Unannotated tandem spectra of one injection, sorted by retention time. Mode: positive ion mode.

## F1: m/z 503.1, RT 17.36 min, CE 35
LOW, 0-5%: 265.2	298.2	298.8	327.0	389.0	446.0	493.7	502.7. MID, 5-20%: 221.2	341.1	409.0	484.8	485.7. HIGH, 20-50%: 415.1. TOP, 50-100%: 281.1.

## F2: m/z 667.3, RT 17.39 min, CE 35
LOW, 0-5%: 572.9	631.5	647.4. MID, 5-20%: 552.8	632.5	648.6	649.6. TOP, 50-100%: 553.4.

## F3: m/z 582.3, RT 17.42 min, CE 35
LOW, 0-5%: 308.2	383.1	436.3	522.3. MID, 5-20%: 297.2	467.8	521.3	563.4. HIGH, 20-50%: 564.5. TOP, 50-100%: 454.3.

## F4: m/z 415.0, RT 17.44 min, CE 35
LOW, 0-5%: 321.1	328.9	374.0	397.7	399.1. MID, 5-20%: 300.9	326.4	344.6	396.7. TOP, 50-100%: 327.0.

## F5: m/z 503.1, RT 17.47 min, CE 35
LOW, 0-5%: 265.1	298.0	409.3	467.0	485.9	493.6	502.8. MID, 5-20%: 221.2	298.8	341.1	389.0	408.6	484.4	485.1. HIGH, 20-50%: 415.1. TOP, 50-100%: 281.0.

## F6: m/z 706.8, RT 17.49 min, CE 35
MID, 5-20%: 558.4	576.5	614.0	624.5	627.3	641.9	645.4	648.1	649.4	651.5	656.5	670.6	672.0	674.4	676.2	679.9	686.6	689.3	692.3	699.2	700.3. HIGH, 20-50%: 572.3	573.0	593.7	615.1. TOP, 50-100%: 594.8	690.5	691.3.

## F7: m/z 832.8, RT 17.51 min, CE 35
LOW, 0-5%: 355.1	513.2	648.4	671.3	693.8	701.0	736.4	739.4	772.2	773.3	775.8	795.6	797.6	805.3	806.2	820.2	823.5. MID, 5-20%: 424.9	430.9	560.8	719.1	800.9	809.2	815.4. HIGH, 20-50%: 718.2	738.7	814.4. TOP, 50-100%: 696.7.

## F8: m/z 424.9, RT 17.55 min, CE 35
LOW, 0-5%: 310.0	321.2	348.8	367.2	381.2	383.1	384.0	395.4	408.0	415.2. MID, 5-20%: 311.0	330.3	406.1. HIGH, 20-50%: 331.1	407.0. TOP, 50-100%: 159.0.

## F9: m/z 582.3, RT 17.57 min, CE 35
LOW, 0-5%: 308.1	383.2	467.9	489.0	522.4	546.3	547.6	560.6	573.4. MID, 5-20%: 297.3	521.3	563.7	565.1. HIGH, 20-50%: 564.4. TOP, 50-100%: 454.2.

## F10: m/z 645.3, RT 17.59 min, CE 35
MID, 5-20%: 329.1	442.0	459.4	475.5	509.1	510.0	512.9	519.4	531.9	551.0	559.5	560.9	574.6	608.5	609.2	613.2	633.3. HIGH, 20-50%: 346.3	361.4	418.2	449.3	477.4	530.9	627.9. TOP, 50-100%: 392.3	610.4	625.4	627.1.

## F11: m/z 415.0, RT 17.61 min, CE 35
LOW, 0-5%: 320.9	329.0	373.9	398.1	399.0. MID, 5-20%: 300.9	344.8	396.9. TOP, 50-100%: 327.1.

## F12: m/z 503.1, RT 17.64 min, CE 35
LOW, 0-5%: 265.0	388.9	466.8	484.2	485.9	493.6. MID, 5-20%: 221.1	298.5	341.1	409.1	484.9. HIGH, 20-50%: 415.1. TOP, 50-100%: 281.1.

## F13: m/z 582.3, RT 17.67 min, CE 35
LOW, 0-5%: 308.2	383.2	436.2	446.0	487.8	522.3	546.2	547.4	563.3	570.1	573.1. MID, 5-20%: 297.3	467.9	521.3	564.9. HIGH, 20-50%: 564.2. TOP, 50-100%: 454.3.

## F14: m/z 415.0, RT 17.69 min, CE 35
LOW, 0-5%: 320.9	328.9	344.3	373.9	396.3	399.1. MID, 5-20%: 300.9	344.9	397.0. TOP, 50-100%: 327.1.

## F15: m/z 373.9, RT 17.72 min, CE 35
LOW, 0-5%: 129.2	186.1	259.1	279.1	282.0	287.9	297.9	302.0	311.0	330.2	350.7	364.5	373.8. MID, 5-20%: 147.2	158.9	204.0	260.0	279.9	329.0	332.9	336.8	338.1	339.2	353.6. HIGH, 20-50%: 355.2	356.1	358.1. TOP, 50-100%: 357.1.

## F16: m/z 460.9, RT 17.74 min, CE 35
MID, 5-20%: 191.2	201.2	290.4	347.4	349.0	365.3	385.0	388.9	406.5	416.7	418.9	420.0	421.8	424.2	425.0	431.2	440.8	445.4	450.2. HIGH, 20-50%: 232.3	346.7	403.3	444.0	451.8. TOP, 50-100%: 367.0	442.5	443.2	461.2.

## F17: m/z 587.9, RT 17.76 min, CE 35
MID, 5-20%: 400.0	451.0	452.0	471.9	473.1	491.4	492.3	493.8	511.9	515.0	530.5	543.1	544.3	547.5	551.9	552.5	558.8	566.5	568.6	571.7	578.2	579.5. HIGH, 20-50%: 474.0	493.0	565.1	588.1. TOP, 50-100%: 569.7	570.8.

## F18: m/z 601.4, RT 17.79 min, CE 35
MID, 5-20%: 228.0	282.1	317.2	328.2	339.4	353.2	374.3	473.2	487.0	507.0	530.5	541.3	564.8	565.5	570.2. HIGH, 20-50%: 204.1	299.0	356.2	370.4	398.1	410.3	427.2	437.2	455.3	566.4	582.8. TOP, 50-100%: 431.4	583.5.

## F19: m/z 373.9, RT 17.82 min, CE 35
LOW, 0-5%: 129.0	130.0	147.2	158.9	186.2	273.4	275.3	276.4	278.9	283.1	287.0	329.1	332.9	345.3	364.0. MID, 5-20%: 204.1	277.7	279.9	337.2	338.4	339.4	354.0	358.1	365.1	373.7. HIGH, 20-50%: 355.1	355.9. TOP, 50-100%: 357.1.

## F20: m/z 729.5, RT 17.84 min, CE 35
MID, 5-20%: 413.3	431.4	530.4	583.5	584.2	593.0	594.0	615.9	634.8	635.9	664.1	672.1	676.6	682.9	692.9	693.5	694.3	699.5	703.2	706.7	717.5	720.4. HIGH, 20-50%: 526.5	615.0	712.0	712.7. TOP, 50-100%: 601.4	711.3.

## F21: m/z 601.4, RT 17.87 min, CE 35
MID, 5-20%: 239.0	271.2	282.1	317.3	328.1	339.2	352.7	356.3	374.2	410.2	413.4	455.4	473.4	486.9	506.9	530.3	565.5. HIGH, 20-50%: 204.1	299.1	353.3	370.3	398.2	427.3	437.3	566.4	582.9. TOP, 50-100%: 431.4	583.5.

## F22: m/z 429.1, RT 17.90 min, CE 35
LOW, 0-5%: 334.9. MID, 5-20%: 319.0	358.6	410.9. TOP, 50-100%: 341.1.

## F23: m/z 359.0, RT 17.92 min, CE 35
LOW, 0-5%: 267.0	286.4	287.1	287.9	343.0. MID, 5-20%: 265.0	268.0	268.9	270.0	271.1	327.0	342.0	358.9. TOP, 50-100%: 341.0.

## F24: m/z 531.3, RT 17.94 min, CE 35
LOW, 0-5%: 399.2	400.2	478.4	507.7	531.5. MID, 5-20%: 200.2	272.2	313.8	331.4	340.3	356.6	357.3	366.9	395.0	417.0	418.3	428.5	437.0	438.0	494.7	495.5	496.4	521.8. HIGH, 20-50%: 218.2	296.1	385.1	512.7. TOP, 50-100%: 513.4.

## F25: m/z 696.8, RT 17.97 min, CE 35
LOW, 0-5%: 600.2	601.5	629.3	633.0	636.4	650.4	651.3	660.0	667.3	669.3	670.3	679.8	681.9. MID, 5-20%: 560.3	582.2	583.0	598.5	602.8	661.5	678.1. HIGH, 20-50%: 679.0. TOP, 50-100%: 560.9.

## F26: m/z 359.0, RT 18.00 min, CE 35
LOW, 0-5%: 223.0	267.0	287.1	287.9	341.9. MID, 5-20%: 265.0	268.1	269.1	271.1	327.0	340.6	342.9	358.9. HIGH, 20-50%: 270.1. TOP, 50-100%: 341.2.

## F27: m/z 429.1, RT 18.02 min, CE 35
LOW, 0-5%: 209.0	357.6. MID, 5-20%: 318.9	358.6	410.9. TOP, 50-100%: 341.0.

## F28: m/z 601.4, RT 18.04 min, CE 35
MID, 5-20%: 204.1	211.2	239.1	271.1	282.3	285.2	317.3	328.2	339.3	353.2	356.2	374.2	410.3	413.3	427.3	455.3	473.4	486.9	541.2	565.1	582.6. HIGH, 20-50%: 299.2	370.2	398.2	437.3	566.4. TOP, 50-100%: 431.4	583.4.

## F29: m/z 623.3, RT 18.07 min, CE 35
LOW, 0-5%: 508.9	528.8	588.5	604.6	613.9. MID, 5-20%: 605.4. TOP, 50-100%: 495.3.

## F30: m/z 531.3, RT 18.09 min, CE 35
LOW, 0-5%: 383.5	384.5	403.3	521.3. MID, 5-20%: 200.2	218.1	272.1	296.1	313.6	331.3	339.1	356.9	357.5	367.3	385.3	394.9	399.0	418.2	436.9	438.0	489.8	495.4	496.5	512.4	516.8	522.0. HIGH, 20-50%: 416.9. TOP, 50-100%: 513.3.

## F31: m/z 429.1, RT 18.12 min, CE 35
LOW, 0-5%: 315.1. MID, 5-20%: 318.9	358.5	410.9. TOP, 50-100%: 341.0.

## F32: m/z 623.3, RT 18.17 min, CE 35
LOW, 0-5%: 460.4	509.0	559.4	588.4	614.2. MID, 5-20%: 604.5	605.5. TOP, 50-100%: 495.3.

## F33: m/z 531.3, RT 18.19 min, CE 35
MID, 5-20%: 201.0	218.3	314.0	340.3	356.2	357.2	367.2	374.3	385.2	395.0	399.1	418.2	428.2	438.0	474.2	489.8	494.9	495.8	512.3	514.3	522.0. HIGH, 20-50%: 272.1	296.1	331.3	417.0	436.8. TOP, 50-100%: 512.9	513.6.

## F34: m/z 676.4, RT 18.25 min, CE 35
MID, 5-20%: 243.2	354.2	356.3	372.2	417.2	467.3	589.6	628.5	640.4	659.5. HIGH, 20-50%: 240.1	258.2	288.1	373.3	383.2	399.3	401.1	484.2	494.3	512.2	646.3	657.8. TOP, 50-100%: 270.2	276.2	389.4	502.4	530.3	658.5.

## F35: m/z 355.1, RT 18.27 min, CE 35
LOW, 0-5%: 336.8	339.1. MID, 5-20%: 285.0. TOP, 50-100%: 267.0.

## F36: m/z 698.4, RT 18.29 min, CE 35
LOW, 0-5%: 395.3	423.3	540.2	668.5	679.9. MID, 5-20%: 552.5	680.6. TOP, 50-100%: 570.4.

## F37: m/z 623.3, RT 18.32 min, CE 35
LOW, 0-5%: 392.3	508.9	588.4	604.4	606.6. MID, 5-20%: 605.4. TOP, 50-100%: 495.3.

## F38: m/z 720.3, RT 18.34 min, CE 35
LOW, 0-5%: 302.1	463.4	526.2	584.9	592.4	626.8	654.2	689.1	693.4	703.4	708.6. MID, 5-20%: 423.3	544.2	552.4	556.3	606.1	684.4	701.7. HIGH, 20-50%: 672.4	690.4. TOP, 50-100%: 574.3	700.4	702.4.

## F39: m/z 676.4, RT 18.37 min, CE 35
MID, 5-20%: 222.2	240.1	243.1	356.3	381.1	383.2	417.1	467.2	484.4	485.3	494.4	628.6	640.4	646.3	659.4. HIGH, 20-50%: 288.0	373.2	399.3	401.1	530.4	657.7. TOP, 50-100%: 258.2	270.0	276.3	389.3	502.4	512.3	658.4.

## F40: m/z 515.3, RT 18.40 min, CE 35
LOW, 0-5%: 421.9	505.3	506.1. MID, 5-20%: 158.2	214.1	225.1	271.2	274.2	325.2	367.2	368.3	382.2	385.4	400.9	402.3	420.3	420.9	463.2	473.6	496.3. HIGH, 20-50%: 175.1	242.1	341.2	480.4	497.2. TOP, 50-100%: 257.1	481.4	498.4.

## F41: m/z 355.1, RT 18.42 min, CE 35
LOW, 0-5%: 336.9	339.1. MID, 5-20%: 284.9. TOP, 50-100%: 267.0.

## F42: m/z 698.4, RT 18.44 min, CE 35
LOW, 0-5%: 395.3	423.3	441.3	540.4	668.5. MID, 5-20%: 552.3	680.4. TOP, 50-100%: 570.4.

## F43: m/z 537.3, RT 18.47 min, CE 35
LOW, 0-5%: 282.2	422.9	442.9	478.3. MID, 5-20%: 518.8	520.4. HIGH, 20-50%: 381.3	477.3. TOP, 50-100%: 519.4.

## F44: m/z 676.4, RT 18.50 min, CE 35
MID, 5-20%: 243.2	354.1	371.2	372.2	373.3	381.0	417.0	467.3	484.3	485.3	561.8	628.5	640.3	646.4	659.2. HIGH, 20-50%: 240.1	270.1	276.2	288.1	399.1	401.4	494.2	512.3	530.3. TOP, 50-100%: 258.2	389.3	502.5	658.3.

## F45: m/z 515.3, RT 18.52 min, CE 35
LOW, 0-5%: 324.4	470.4. MID, 5-20%: 157.2	158.1	225.2	271.2	274.2	306.2	367.3	368.3	382.2	384.6	385.4	400.9	402.5	420.8	469.1	473.3	505.4. HIGH, 20-50%: 175.1	242.1	341.2	480.4	496.8	497.6. TOP, 50-100%: 257.2	481.4	498.4.

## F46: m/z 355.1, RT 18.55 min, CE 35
LOW, 0-5%: 337.0	339.1. MID, 5-20%: 285.0. TOP, 50-100%: 267.1.

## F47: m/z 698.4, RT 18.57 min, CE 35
LOW, 0-5%: 395.3	423.4	441.4	524.4	540.4	668.4	679.8. MID, 5-20%: 552.4	680.6. TOP, 50-100%: 570.4.

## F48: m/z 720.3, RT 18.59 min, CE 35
LOW, 0-5%: 302.2	395.4	526.5	573.7	592.3	607.2	625.8	654.4	689.0	699.9	703.4	711.3. MID, 5-20%: 423.3	544.2	552.3	556.3	606.1	626.9	672.3	684.4	701.7. HIGH, 20-50%: 690.4. TOP, 50-100%: 574.3	700.5	702.4.

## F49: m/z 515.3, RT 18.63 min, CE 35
MID, 5-20%: 158.1	208.0	214.2	225.1	271.3	274.2	324.2	325.2	367.3	368.4	385.2	400.8	402.1	420.8	421.9	463.3	469.3	473.2	506.4. HIGH, 20-50%: 341.2	496.9. TOP, 50-100%: 175.1	242.2	257.2	480.4	481.4	497.8	498.5.

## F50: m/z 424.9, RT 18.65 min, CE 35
LOW, 0-5%: 209.0	228.1	289.0	308.1	309.9	329.3	348.4	349.1	352.4	365.3	367.3	383.0	388.8	396.0	416.3	423.0	424.9. MID, 5-20%: 311.0	330.3	354.3	381.2	384.0	394.9	407.9. HIGH, 20-50%: 331.1	405.8. TOP, 50-100%: 159.0	406.9.

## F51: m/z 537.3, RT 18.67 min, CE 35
LOW, 0-5%: 423.0	442.8. MID, 5-20%: 520.4. HIGH, 20-50%: 381.3	477.3. TOP, 50-100%: 519.3.

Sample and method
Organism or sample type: Homo sapiens
Instrument: Thermo LTQ XL
Study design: In-gel proteomic characterization of pooled exercise-induced sweat to deepen coverage of the sweat protein content. Pooled sweat was separated on two SDS-PAGE gels with different loading (peptide-based vs protein-based), and gel slices were analysed.
Material: sweat
Fraction: gel slice S
Treatment: exercise on treadmill
Method: gel loaded with 2ug_Protein
Project: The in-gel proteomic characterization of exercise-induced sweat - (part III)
